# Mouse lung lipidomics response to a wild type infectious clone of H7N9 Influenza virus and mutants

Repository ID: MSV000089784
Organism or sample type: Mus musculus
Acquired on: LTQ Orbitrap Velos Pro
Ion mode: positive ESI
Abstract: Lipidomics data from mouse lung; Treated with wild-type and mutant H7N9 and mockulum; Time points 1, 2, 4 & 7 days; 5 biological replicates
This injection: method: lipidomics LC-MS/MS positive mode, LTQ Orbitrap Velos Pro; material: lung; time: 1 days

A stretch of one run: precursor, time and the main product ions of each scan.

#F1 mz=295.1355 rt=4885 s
277.1266 <1000> / 237.0119 <768> / 259.1571 <151> / 235.1040 <125> / 206.9626 <118> / 249.1732 <109> / 122.9950 <89> / 278.1590 <69> / 221.1492 <68> / 183.0460 <56>

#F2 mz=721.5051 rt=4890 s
703.5193 <1000> / 661.4427 <727> / 663.5253 <238> / 647.5061 <184> / 575.4307 <160> / 605.4059 <142> / 184.0540 <134> / 591.5370 <130> / 704.7826 <109> / 573.5708 <109>

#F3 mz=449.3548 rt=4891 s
449.3585 <1000> / 149.0227 <146> / 109.1011 <132> / 150.0254 <120> / 123.1166 <115> / 100.1122 <94> / 97.1012 <68> / 246.9843 <58> / 95.0154 <56> / 431.3062 <56>

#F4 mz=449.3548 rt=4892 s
291.1261 <1000> / 290.1637 <816> / 141.0573 <797> / 431.3253 <740> / 142.0720 <644> / 309.2297 <395> / 289.1041 <380> / 308.1478 <278> / 85.0928 <249> / 99.0985 <245>

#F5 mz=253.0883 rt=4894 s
210.9188 <1000> / 235.1774 <542> / 195.0035 <201> / 193.0972 <159> / 217.2089 <131> / 168.9263 <98> / 207.1664 <60> / 179.1189 <47> / 197.1264 <36> / 151.0757 <34>

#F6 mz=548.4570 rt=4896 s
530.4742 <1000> / 531.4249 <407> / 449.4146 <350> / 305.0799 <154> / 488.3963 <149> / 490.7999 <123> / 448.3803 <109> / 512.5746 <108> / 513.4039 <108> / 475.3603 <106>

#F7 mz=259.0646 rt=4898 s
241.1602 <1000> / 217.1088 <628> / 199.1992 <336> / 242.1878 <307> / 231.2912 <189> / 200.9656 <138> / 171.1440 <133> / 175.1445 <127> / 137.0988 <106> / 213.1531 <94>

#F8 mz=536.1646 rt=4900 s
299.0616 <1000> / 281.0510 <829> / 149.0447 <585> / 415.0364 <420> / 344.9760 <236> / 359.0283 <149> / 167.0552 <128> / 221.0841 <114> / 223.0632 <104> / 341.0175 <102>

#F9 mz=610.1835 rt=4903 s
355.0695 <1000> / 285.0093 <277> / 221.0840 <265> / 299.0616 <180> / 281.0509 <166> / 149.0447 <148> / 239.0945 <138> / 400.9841 <105> / 415.0365 <87> / 283.2633 <83>

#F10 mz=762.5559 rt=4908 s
100.1121 <1000> / 184.0731 <498> / 551.3273 <154> / 607.3904 <101> / 495.2650 <85> / 663.4516 <30>

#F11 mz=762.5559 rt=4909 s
663.4882 <1000> / 184.0191 <112> / 607.4218 <107> / 744.6760 <64> / 702.7175 <24> / 745.6378 <23> / 743.8452 <22>

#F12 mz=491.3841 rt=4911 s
473.4630 <1000> / 431.3545 <239> / 455.4000 <152> / 433.2689 <145> / 474.4151 <145> / 435.3050 <115> / 403.3278 <111> / 392.3726 <83> / 450.1124 <81> / 482.9540 <75>

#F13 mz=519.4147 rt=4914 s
501.4394 <1000> / 502.4735 <241> / 461.2982 <232> / 459.3117 <201> / 313.1909 <106> / 503.3954 <102> / 483.6641 <102> / 445.3847 <97> / 420.3329 <96> / 387.2579 <86>

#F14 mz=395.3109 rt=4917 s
377.3422 <1000> / 335.3665 <232> / 359.3089 <198> / 378.3348 <179> / 151.1371 <158> / 193.1412 <117> / 337.3567 <115> / 109.0171 <102> / 349.3424 <97> / 307.2813 <84>

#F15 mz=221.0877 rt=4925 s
221.0876 <1000> / 118.9836 <333> / 161.0304 <285> / 179.0410 <84> / 104.9679 <38> / 116.9679 <24> / 132.9993 <22> / 160.9264 <18> / 102.9523 <14> / 90.9524 <9>

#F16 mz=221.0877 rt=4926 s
203.1382 <1000> / 161.0545 <438> / 163.1393 <199> / 179.0480 <163> / 177.1767 <105> / 164.1179 <82> / 151.1830 <78> / 147.0638 <76> / 123.0495 <75> / 204.0884 <67>

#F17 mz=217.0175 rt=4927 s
199.0896 <1000> / 157.0511 <695> / 173.0955 <649> / 155.0683 <334> / 175.9901 <306> / 158.0059 <273> / 159.1915 <219> / 175.1271 <218> / 200.0376 <178> / 183.0938 <141>

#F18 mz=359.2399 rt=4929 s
341.2585 <1000> / 342.2133 <420> / 299.2062 <400> / 271.1834 <159> / 285.2055 <158> / 313.2065 <154> / 213.1784 <145> / 314.2600 <140> / 317.0661 <125> / 301.2386 <109>

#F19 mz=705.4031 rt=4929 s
259.0643 <1000> / 184.0732 <342> / 469.3271 <219> / 579.3599 <160> / 453.2244 <119> / 123.0415 <96> / 705.3928 <78> / 327.0759 <57> / 432.3740 <52> / 253.1416 <46>

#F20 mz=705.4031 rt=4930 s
469.3725 <1000> / 259.0483 <619> / 687.6200 <338> / 579.5219 <199> / 645.6595 <140> / 631.6080 <81> / 617.4950 <80> / 669.7487 <70> / 573.4793 <59> / 184.1024 <57>

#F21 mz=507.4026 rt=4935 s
489.3804 <1000> / 462.3358 <626> / 447.3097 <249> / 450.0226 <202> / 490.3209 <201> / 449.3640 <132> / 461.4132 <111> / 471.5505 <109> / 448.3422 <81> / 419.3028 <61>

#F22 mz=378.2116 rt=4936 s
360.2686 <1000> / 361.2585 <669> / 318.2249 <212> / 343.2656 <209> / 319.1962 <178> / 99.0789 <174> / 320.2336 <171> / 359.2973 <146> / 248.2288 <143> / 97.0845 <142>

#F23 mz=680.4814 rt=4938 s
662.4540 <1000> / 624.4036 <232> / 663.4419 <232> / 627.0479 <78> / 622.5260 <63> / 645.4452 <62> / 606.4466 <60> / 620.5735 <57> / 563.4029 <56> / 623.6206 <55>

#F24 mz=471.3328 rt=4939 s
453.3862 <1000> / 454.4048 <493> / 411.3131 <375> / 270.2457 <373> / 271.2347 <356> / 413.1849 <303> / 397.3459 <270> / 341.3292 <218> / 339.2113 <186> / 297.2762 <152>

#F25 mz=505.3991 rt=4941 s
487.4135 <1000> / 445.3239 <369> / 447.1699 <332> / 488.4267 <190> / 469.2962 <160> / 446.2609 <116> / 343.2920 <86> / 443.4268 <78> / 463.5368 <78> / 431.3961 <78>

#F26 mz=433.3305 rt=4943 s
289.0699 <1000> / 275.0667 <903> / 141.0290 <716> / 320.8858 <646> / 127.0271 <597> / 322.8686 <549> / 85.0945 <346> / 307.1168 <292> / 293.1006 <266> / 415.2934 <185>

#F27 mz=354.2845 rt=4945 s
103.0117 <1000> / 175.0383 <691> / 337.2031 <341> / 336.3824 <79>

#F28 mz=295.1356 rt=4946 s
277.1158 <1000> / 237.0378 <963> / 235.1482 <179> / 123.0710 <111> / 149.1000 <102> / 206.9948 <101> / 259.2326 <92> / 249.1221 <89> / 253.1916 <63> / 221.0873 <49>

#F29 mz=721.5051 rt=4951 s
703.7479 <1000> / 661.5332 <737> / 591.5706 <287> / 469.3855 <234> / 702.9849 <233> / 623.7404 <215> / 663.6615 <202> / 704.6589 <186> / 662.5277 <183> / 519.5255 <159>

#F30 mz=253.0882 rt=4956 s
211.0006 <1000> / 235.1729 <583> / 195.0628 <180> / 193.0230 <154> / 217.1205 <142> / 169.0253 <79> / 207.1061 <75> / 197.0770 <71> / 123.1500 <47> / 151.0805 <40>
